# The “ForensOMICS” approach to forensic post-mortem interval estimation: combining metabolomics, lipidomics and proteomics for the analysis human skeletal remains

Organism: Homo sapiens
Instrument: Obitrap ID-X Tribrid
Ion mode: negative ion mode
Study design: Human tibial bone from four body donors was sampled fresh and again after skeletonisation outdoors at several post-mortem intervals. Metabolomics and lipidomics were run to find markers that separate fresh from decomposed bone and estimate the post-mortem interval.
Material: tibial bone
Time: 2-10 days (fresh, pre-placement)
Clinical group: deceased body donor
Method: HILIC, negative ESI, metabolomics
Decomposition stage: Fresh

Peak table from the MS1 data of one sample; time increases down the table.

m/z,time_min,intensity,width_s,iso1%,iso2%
808.562,3.41,7.8e4,9,-,-
895.611,3.41,7.7e4,8,68,-
951.783,3.41,7.4e4,8,-,-
479.332,3.41,6.9e4,3,-,-
692.455,3.41,6.6e4,8,-,-
855.579,3.41,6.6e4,20,-,-
749.482,3.41,5.5e4,8,-,-
841.562,3.41,4.7e4,12,-,-
559.302,3.41,4.6e4,8,-,-
734.526,3.41,4.4e4,12,-,-
979.667,3.41,4.1e4,11,-,-
512.176,3.41,4.1e4,9,-,-
783.516,3.41,4.0e4,16,-,-
384.873,3.41,3.7e4,11,-,-
520.848,3.41,3.7e4,7,-,-
452.921,3.42,1.6e5,26,-,-
833.574,3.42,1.4e5,11,78,-
509.383,3.42,1.4e5,6,35,-
832.600,3.42,1.0e5,44,-,-
420.354,3.42,9.4e4,6,-,-
648.368,3.42,9.2e4,8,50,-
675.388,3.42,8.6e4,197,-,-
517.388,3.42,8.4e4,8,43,-
1027.682,3.42,7.4e4,10,-,-
1052.688,3.42,6.7e4,10,-,-
752.494,3.42,6.2e4,13,-,-
415.232,3.42,6.2e4,5,-,-
674.447,3.42,6.1e4,9,-,-
1031.706,3.42,6.0e4,12,-,-
451.175,3.42,5.7e4,6,-,-
964.677,3.42,5.6e4,16,-,-
768.490,3.42,5.3e4,9,-,-
798.500,3.42,5.0e4,12,-,-
854.563,3.42,4.9e4,16,-,-
750.479,3.42,4.7e4,17,-,-
452.860,3.42,4.5e4,6,-,-
870.554,3.42,4.5e4,10,-,-
644.381,3.42,4.3e4,4,-,-
940.638,3.42,3.8e4,8,-,-
850.610,3.43,2.0e5,22,-,-
1009.674,3.43,9.5e4,12,-,-
987.676,3.43,7.3e4,20,51,-
499.354,3.43,6.7e4,5,-,-
807.524,3.43,5.3e4,10,82,-
983.656,3.43,5.2e4,12,-,-
886.588,3.43,4.9e4,15,-,-
739.498,3.43,4.7e4,19,-,-
881.634,3.43,4.4e4,18,-,-
433.294,3.43,4.3e4,16,-,-
908.612,3.43,3.8e4,8,-,-
838.571,3.43,3.7e4,6,-,-
531.344,3.44,9.6e4,7,45,-
362.282,3.44,7.1e4,5,-,-
849.491,3.44,6.2e4,14,52,-
1025.671,3.44,5.9e4,13,-,-
922.629,3.44,5.4e4,5,-,-
921.627,3.44,5.2e4,12,-,-
1043.679,3.44,4.6e4,11,-,-
572.379,3.44,3.7e4,9,-,-
828.545,3.44,3.6e4,9,-,-
564.388,3.45,2.2e5,6,36,-
593.365,3.45,1.6e5,6,37,-
777.549,3.45,1.2e5,14,-,-
728.530,3.45,7.0e4,8,-,-
779.493,3.45,6.7e4,15,-,-
633.341,3.45,5.7e4,183,-,-
938.621,3.45,4.3e4,6,-,-
732.439,3.45,3.8e4,10,-,-
372.310,3.46,1.7e5,5,21,-
495.367,3.46,1.7e5,7,32,-
752.530,3.46,1.5e5,5,-,-
782.509,3.46,1.5e5,12,-,-
846.613,3.46,1.3e5,19,-,-
803.565,3.46,1.1e5,18,52,-
799.464,3.46,9.2e4,7,52,-
766.553,3.46,8.4e4,21,-,-
839.584,3.46,6.7e4,38,-,-
682.495,3.46,5.4e4,10,-,-
937.620,3.46,4.0e4,16,-,-
745.522,3.46,3.9e4,6,-,-
650.367,3.46,3.7e4,15,-,-
541.336,3.47,7.2e4,6,-,-
613.430,3.47,6.5e4,11,-,-
876.625,3.48,1.5e5,18,-,-
681.492,3.48,1.5e5,9,-,-
779.565,3.48,1.4e5,35,66,-
841.473,3.48,9.4e4,6,42,-
1008.660,3.48,4.8e4,6,-,-
724.502,3.48,4.5e4,23,-,-
750.517,3.48,4.4e4,10,-,-
840.587,3.48,3.8e4,10,-,-
737.518,3.49,1.2e5,16,59,-
403.262,3.50,1.7e5,6,38,-
719.147,3.50,9.8e4,6,55,73
746.166,3.50,7.7e4,6,-,-
893.632,3.50,6.4e4,44,-,-
387.095,3.50,6.1e4,6,-,-
780.494,3.50,3.9e4,10,-,-
826.610,3.51,7.8e4,21,-,-
748.165,3.51,4.2e4,3,-,-
825.480,3.52,1.5e5,8,62,-
643.476,3.52,6.1e4,19,-,-
901.599,3.52,4.1e4,15,-,-
836.555,3.52,3.6e4,18,-,-
825.607,3.54,1.3e5,24,-,-
655.353,3.54,4.3e4,10,-,-
829.601,3.55,1.8e5,7,60,-
843.592,3.55,7.3e4,22,-,-
834.546,3.55,7.0e4,11,-,-
872.613,3.55,6.4e4,10,-,-
764.537,3.55,6.1e4,14,-,-
451.341,3.55,4.3e4,5,-,-
615.424,3.56,9.6e4,6,58,25
869.631,3.56,6.3e4,20,69,-
640.449,3.56,4.8e4,10,-,-
597.435,3.56,3.7e4,14,-,-
897.586,3.56,3.7e4,9,-,-
769.579,3.56,3.6e4,8,-,-
541.373,3.57,1.5e5,7,-,-
701.519,3.57,6.4e4,18,-,-
471.259,3.57,4.4e4,6,-,-
871.612,3.58,7.7e4,10,-,-
763.462,3.58,6.0e4,4,59,-
721.524,3.59,1.9e5,14,52,-
495.220,3.59,1.3e5,6,25,-
589.430,3.59,8.9e4,7,-,-
466.243,3.59,8.6e4,6,-,-
444.222,3.59,7.6e4,6,35,-
818.550,3.59,6.0e4,6,-,-
919.609,3.59,4.0e4,10,-,-
855.617,3.60,2.2e5,8,52,-
865.637,3.60,1.6e5,33,58,-
641.461,3.60,1.1e5,14,-,-
639.446,3.60,1.0e5,14,-,-
571.435,3.60,6.6e4,6,36,-
1007.660,3.60,4.8e4,5,-,-
658.452,3.61,5.7e4,18,-,-
623.451,3.61,4.9e4,24,-,-
835.551,3.61,4.9e4,21,-,-
860.630,3.62,1.5e5,25,-,-
877.637,3.62,1.4e5,42,63,-
606.420,3.62,3.7e4,9,-,-
748.543,3.63,1.3e5,22,-,-
913.582,3.63,6.0e4,10,75,-
596.488,3.63,5.8e4,7,-,-
895.648,3.64,5.0e4,25,77,-
828.589,3.64,4.1e4,21,-,-
719.508,3.65,5.9e4,26,-,-
642.465,3.65,4.0e4,20,-,-
854.641,3.66,1.1e5,18,-,-
861.568,3.66,6.0e4,12,-,-
887.585,3.66,5.8e4,14,61,-
656.436,3.66,4.5e4,22,-,-
605.417,3.66,4.0e4,9,-,-
978.591,3.67,6.5e4,6,79,-
397.331,3.67,4.4e4,6,-,-
951.572,3.68,1.5e5,5,56,50
615.446,3.68,1.2e5,10,35,-
915.596,3.68,1.1e5,6,74,-
632.436,3.68,4.8e4,11,54,-
860.563,3.68,4.4e4,7,-,-
880.192,3.68,4.2e4,5,75,-
753.510,3.68,3.8e4,39,-,-
816.538,3.68,3.7e4,11,75,-
781.453,3.69,6.7e4,15,-,-
741.549,3.71,3.9e4,15,-,-
863.622,3.72,1.6e5,37,68,-
879.191,3.72,4.9e4,6,-,-
955.189,3.72,4.9e4,6,-,-
823.464,3.72,4.4e4,24,-,-
853.637,3.73,1.9e5,18,-,-
727.534,3.73,1.0e5,19,-,-
657.448,3.73,9.1e4,13,-,-
774.558,3.73,6.8e4,22,-,-
862.574,3.73,5.1e4,16,-,-
745.524,3.73,4.9e4,12,-,-
957.188,3.73,4.6e4,5,-,-
921.626,3.73,3.8e4,15,-,-
403.304,3.73,3.7e4,6,-,-
684.468,3.74,1.7e5,17,-,-
668.480,3.74,1.6e5,14,-,-
734.490,3.74,3.7e4,20,-,-
725.518,3.75,4.5e4,12,48,-
482.383,3.75,4.5e4,8,-,-
782.457,3.75,3.9e4,12,-,-
956.190,3.75,3.6e4,5,-,-
577.445,3.76,1.3e5,7,43,-
666.465,3.76,6.5e4,26,-,-
677.473,3.76,3.8e4,16,-,-
539.357,3.77,3.9e4,11,-,-
802.589,3.79,1.1e5,22,-,-
1055.718,3.79,6.3e4,27,-,-
608.427,3.79,4.7e4,5,-,-
1057.732,3.79,4.5e4,40,-,-
941.650,3.79,3.7e4,46,-,-
655.433,3.80,4.6e4,14,-,-
1151.697,3.80,4.2e4,7,-,-
852.625,3.81,1.6e5,28,-,-
1016.723,3.81,1.2e5,11,66,-
779.438,3.81,5.8e4,11,75,-
728.537,3.81,4.7e4,20,-,-
974.699,3.81,4.4e4,46,-,-
811.621,3.81,3.8e4,4,-,-
665.461,3.82,1.4e5,25,-,-
989.694,3.82,1.2e5,10,54,-
754.552,3.82,8.0e4,12,-,-
799.569,3.82,5.4e4,15,-,-
1032.717,3.82,4.7e4,22,-,-
801.479,3.82,3.7e4,14,-,-
988.690,3.82,3.6e4,8,-,-
683.312,3.82,3.6e4,81,-,-
801.586,3.83,1.7e5,22,-,-
1041.739,3.83,1.1e5,14,102,50
966.692,3.83,4.3e4,19,-,-
1067.717,3.83,3.7e4,7,-,-
1008.661,3.83,4.0e4,26,-,-
451.341,3.84,2.0e5,6,35,-
1015.719,3.84,1.5e5,14,-,-
737.555,3.84,1.4e5,22,44,-
753.549,3.84,1.4e5,14,-,-
682.452,3.84,1.1e5,22,-,-
1029.700,3.84,9.6e4,19,66,-
868.620,3.84,8.6e4,23,-,-
1056.721,3.84,5.9e4,18,-,-
818.550,3.84,5.0e4,12,-,-
899.602,3.84,4.4e4,29,-,-
505.331,3.84,4.3e4,5,-,-
891.616,3.84,3.9e4,35,-,-
773.554,3.85,1.2e5,25,-,-
1014.709,3.85,9.9e4,19,-,-
1040.727,3.85,8.8e4,23,-,-
991.704,3.85,8.1e4,18,60,-
1031.712,3.85,7.4e4,18,-,-
948.684,3.85,5.4e4,19,-,-
1034.678,3.85,4.6e4,36,-,-
900.604,3.85,4.4e4,29,-,-
611.451,3.85,3.9e4,5,-,-
709.524,3.86,9.9e4,15,51,-
1093.734,3.87,3.6e4,11,80,-
836.631,3.88,2.0e5,25,-,-
691.477,3.88,1.5e5,20,53,-
1013.706,3.88,1.3e5,24,-,-
1039.724,3.88,1.3e5,23,-,-
841.601,3.88,1.2e5,19,-,-
708.467,3.88,1.1e5,19,-,-
947.680,3.88,8.5e4,23,-,-
973.695,3.88,7.7e4,27,-,-
965.688,3.88,7.0e4,32,-,-
807.469,3.88,6.4e4,18,-,-
935.604,3.88,4.2e4,15,-,-
887.589,3.88,3.8e4,20,-,-
805.454,3.89,7.8e4,17,58,-
681.449,3.89,5.0e4,17,-,-
1139.723,3.89,4.1e4,9,-,-
784.474,3.89,4.0e4,10,-,-
659.464,3.90,7.5e4,10,-,-
469.259,3.91,2.0e5,5,23,62
867.617,3.92,1.4e5,34,-,-
442.240,3.92,9.4e4,5,30,96
566.246,3.92,9.4e4,6,45,67
573.414,3.92,5.0e4,7,44,-
1025.672,3.92,3.6e4,43,90,-
452.268,3.93,1.4e5,6,34,75
857.597,3.93,1.3e5,21,-,-
874.588,3.93,5.0e4,20,-,-
383.351,3.93,4.1e4,21,-,-
849.642,3.94,1.8e5,11,-,-
837.639,3.94,4.5e4,6,-,-
571.435,3.95,7.5e4,6,50,-
850.646,3.96,9.9e4,11,-,-
842.605,3.97,7.0e4,16,-,-
809.485,3.97,6.7e4,10,-,-
871.612,3.97,4.1e4,13,-,-
816.538,3.98,4.5e4,7,79,-
865.600,4.01,8.4e4,24,-,-
1052.688,4.01,4.1e4,11,-,-
883.610,4.02,1.2e5,30,69,-
858.599,4.02,7.4e4,22,-,-
736.543,4.02,6.6e4,16,-,-
951.673,4.02,5.3e4,24,-,-
1167.695,4.02,4.7e4,7,61,-
937.619,4.02,3.8e4,30,-,-
423.310,4.03,1.4e5,6,33,19
671.506,4.03,1.4e5,44,43,15
797.611,4.03,1.2e5,9,53,-
873.583,4.04,4.8e4,20,-,-
939.632,4.04,3.8e4,43,-,-
735.539,4.05,1.3e5,22,-,-
459.325,4.06,8.9e4,6,45,-
835.590,4.06,3.7e4,5,-,-
637.466,4.07,4.9e4,16,-,-
836.558,4.08,4.1e4,21,-,-
697.522,4.09,2.1e5,24,37,11
835.552,4.09,3.8e4,21,-,-
361.124,4.09,3.7e4,87,-,-
841.561,4.11,4.1e4,42,-,-
794.506,4.11,3.9e4,5,62,-
824.467,4.12,4.0e4,15,-,-
949.694,4.13,7.7e4,38,-,-
882.596,4.13,6.2e4,52,-,-
709.487,4.14,1.8e5,15,-,-
764.574,4.14,1.5e5,38,-,-
726.478,4.14,1.2e5,17,-,-
700.462,4.14,8.8e4,14,-,-
855.578,4.14,8.8e4,33,-,-
806.584,4.14,8.3e4,15,-,-
829.511,4.14,6.8e4,8,56,-
699.459,4.14,5.1e4,15,-,-
797.449,4.14,4.4e4,15,-,-
673.442,4.14,4.3e4,13,-,-
872.573,4.14,3.8e4,26,-,-
823.464,4.15,6.9e4,14,-,-
893.594,4.15,4.7e4,23,65,-
705.504,4.16,7.1e4,9,67,-
750.558,4.17,2.1e5,18,-,-
805.580,4.17,1.6e5,16,-,-
732.525,4.17,7.8e4,10,74,29
505.331,4.17,7.2e4,15,-,-
975.710,4.18,6.0e4,15,76,-
923.640,4.18,3.9e4,17,-,-
950.699,4.19,4.3e4,32,-,-
729.512,4.19,3.8e4,24,-,-
717.541,4.20,4.5e4,11,-,-
723.539,4.21,1.3e5,14,49,-
820.564,4.21,5.6e4,11,78,-
691.501,4.21,5.3e4,5,60,-
645.492,4.21,3.7e4,19,-,-
820.184,4.22,1.3e5,6,-,-
798.615,4.22,5.3e4,10,38,-
821.185,4.23,1.1e5,4,63,31
793.165,4.23,1.0e5,5,57,84
495.367,4.24,6.6e4,6,41,-
641.461,4.25,2.1e5,12,46,-
789.585,4.25,2.0e5,25,-,-
797.611,4.25,1.2e5,11,-,-
856.580,4.25,7.2e4,31,-,-
741.549,4.25,6.7e4,14,-,-
631.432,4.25,4.4e4,13,-,-
644.486,4.26,4.8e4,7,-,-
790.589,4.28,1.1e5,26,-,-
819.557,4.29,4.8e4,22,-,-
1010.677,4.31,7.3e4,25,-,-
623.450,4.31,4.7e4,14,-,-
717.516,4.32,6.7e4,6,-,-
658.451,4.33,7.7e4,16,-,-
1019.699,4.34,2.1e5,24,64,-
1009.675,4.34,8.7e4,28,-,-
818.551,4.34,3.7e4,21,-,-
510.879,4.34,3.6e4,43,-,-
887.585,4.39,5.4e4,22,64,-
862.573,4.39,4.3e4,19,-,-
761.554,4.40,1.3e5,36,49,-
771.560,4.40,6.6e4,18,-,-
625.466,4.40,1.7e5,18,52,-
507.367,4.41,1.5e5,6,33,-
657.448,4.41,1.4e5,13,-,-
459.325,4.42,4.2e4,6,-,-
837.568,4.45,4.7e4,40,-,-
781.454,4.46,1.2e5,11,57,-
783.467,4.46,7.4e4,14,56,-
867.577,4.46,3.7e4,31,-,-
845.572,4.47,1.0e5,33,63,-
719.517,4.47,4.3e4,34,-,-
659.463,4.49,1.2e5,12,45,39
953.210,4.49,3.7e4,6,83,74
973.656,4.50,5.2e4,17,77,-
729.550,4.51,1.8e5,27,-,-
931.685,4.51,3.7e4,22,-,-
871.589,4.52,7.0e4,25,52,-
649.466,4.52,5.3e4,16,-,-
746.541,4.54,8.5e4,29,-,-
683.464,4.55,1.7e5,19,-,-
730.553,4.55,9.5e4,25,-,-
823.552,4.55,4.4e4,29,-,-
687.483,4.56,1.0e5,17,-,-
745.538,4.56,8.1e4,27,-,-
1153.716,4.57,4.1e4,7,64,-
685.477,4.58,2.2e5,21,-,-
593.404,4.60,1.5e5,7,39,-
810.487,4.60,6.5e4,19,-,-
782.584,4.61,1.1e5,17,38,-
849.568,4.61,4.7e4,15,-,-
809.483,4.63,1.1e5,18,-,-
772.557,4.63,1.1e5,29,-,-
1009.750,4.63,6.3e4,20,-,-
771.516,4.64,8.6e4,7,42,-
723.539,4.64,7.0e4,11,-,-
522.321,4.65,4.8e4,5,-,-
619.307,4.66,6.2e4,5,48,-
951.711,4.66,4.1e4,10,-,-
807.469,4.67,1.5e5,19,66,-
985.680,4.67,5.0e4,36,-,-
756.569,4.70,1.4e5,28,-,-
678.501,4.70,9.8e4,10,-,-
999.672,4.70,4.5e4,21,-,-
636.459,4.71,5.1e4,6,53,-
705.516,4.73,7.0e4,6,42,-
825.569,4.75,4.9e4,29,-,-
915.576,4.75,3.7e4,10,-,-
757.572,4.76,4.8e4,25,-,-
